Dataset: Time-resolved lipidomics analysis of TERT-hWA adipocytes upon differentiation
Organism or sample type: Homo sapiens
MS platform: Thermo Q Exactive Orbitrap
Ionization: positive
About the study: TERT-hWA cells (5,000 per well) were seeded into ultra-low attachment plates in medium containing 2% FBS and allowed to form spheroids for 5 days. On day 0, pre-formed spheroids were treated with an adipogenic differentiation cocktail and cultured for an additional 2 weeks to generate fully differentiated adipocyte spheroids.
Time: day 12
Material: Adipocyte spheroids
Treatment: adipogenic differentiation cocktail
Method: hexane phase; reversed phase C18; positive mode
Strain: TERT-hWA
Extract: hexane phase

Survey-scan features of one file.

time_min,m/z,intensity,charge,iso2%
7.15,420.405,1.6e5,-,-
7.15,367.227,1.6e5,-,-
7.15,1159.686,1.4e5,1,-
7.15,901.653,1.3e5,1,-
7.15,1138.756,1.0e5,1,-
7.15,1143.714,5.9e4,-,-
7.15,606.788,5.5e4,-,-
7.15,448.400,5.3e4,-,-
7.15,284.186,4.5e4,-,-
7.15,563.822,4.4e4,-,-
7.15,373.140,4.2e4,-,-
7.15,497.425,4.0e4,-,-
7.15,299.258,3.6e4,-,-
7.15,286.202,3.5e4,-,-
7.15,365.345,2.7e4,-,-
7.19,432.327,2.2e5,-,-
7.19,564.367,1.0e5,-,-
7.19,441.789,4.9e4,-,-
7.19,552.789,3.9e4,-,-
7.19,505.401,3.6e4,-,-
7.19,460.783,3.3e4,-,-
7.19,271.227,3.0e4,-,-
7.24,521.440,1.4e5,-,-
7.24,469.357,5.9e4,-,-
7.24,608.416,4.9e4,-,-
7.24,258.207,3.9e4,-,-
7.24,630.806,3.6e4,-,-
7.24,252.997,3.6e4,-,-
7.24,258.170,3.5e4,-,-
7.24,476.906,3.0e4,-,-
7.24,541.451,2.7e4,-,-
7.28,510.356,3.2e5,1,-
7.28,447.380,1.6e5,-,-
7.28,447.322,1.4e5,-,-
7.28,492.443,1.3e5,1,-
7.28,492.376,1.2e5,-,-
7.28,469.302,9.2e4,-,-
7.28,492.464,6.7e4,-,-
7.28,911.717,5.9e4,-,-
7.28,492.357,5.4e4,-,-
7.28,288.181,3.9e4,-,-
7.28,414.313,3.2e4,-,-
7.28,281.165,2.7e4,-,-
7.33,931.644,1.8e5,1,30
7.33,300.896,1.4e5,-,-
7.33,349.237,5.6e4,-,-
7.33,447.389,5.4e4,-,-
7.33,280.175,3.2e4,-,-
7.37,366.373,2.6e5,-,-
7.37,859.607,2.0e5,1,20
7.37,322.186,1.7e5,-,-
7.37,492.368,1.7e5,1,-
7.37,694.460,1.6e5,-,-
7.37,666.429,1.6e5,-,-
7.37,358.854,1.1e5,-,-
7.37,376.379,1.0e5,-,-
7.37,537.317,7.3e4,-,-
7.37,674.775,3.7e4,-,-
7.37,377.327,3.5e4,-,-
7.37,315.178,3.3e4,-,-
7.37,330.264,3.2e4,-,-
7.37,350.218,3.1e4,-,-
7.42,420.290,1.2e5,-,-
7.42,289.180,1.0e5,-,-
7.42,469.364,9.6e4,-,-
7.42,534.417,6.2e4,-,-
7.42,356.910,6.0e4,-,-
7.42,404.410,4.8e4,-,-
7.42,346.222,3.8e4,-,-
7.42,346.881,3.5e4,-,-
7.42,358.332,3.4e4,-,-
7.42,436.858,3.2e4,-,-
7.46,571.379,3.2e5,1,-
7.46,525.301,3.2e5,1,-
7.46,515.316,3.0e5,1,-
7.46,593.361,2.1e5,-,-
7.46,459.254,8.8e4,-,-
7.46,426.842,7.4e4,-,-
7.46,603.424,4.5e4,-,-
7.46,350.822,3.3e4,-,-
7.51,421.310,1.5e5,-,-
7.51,283.176,3.1e4,-,-
7.55,472.437,2.4e5,1,-
7.55,444.406,2.1e5,1,-
7.55,427.379,1.2e5,-,-
7.55,504.404,3.7e4,-,-
7.55,286.274,3.6e4,-,-
7.55,328.249,2.8e4,-,-
7.59,724.507,7.0e4,-,-
7.59,290.196,4.5e4,-,-
7.59,444.288,4.2e4,-,-
7.59,294.264,3.5e4,-,-
7.59,276.217,3.4e4,-,-
7.59,324.275,2.9e4,-,-
7.64,649.403,2.4e5,-,-
7.64,910.714,1.1e5,-,-
7.64,340.358,1.1e5,-,-
7.64,322.223,5.6e4,-,-
7.64,272.945,4.7e4,-,-
7.64,285.243,3.2e4,-,-
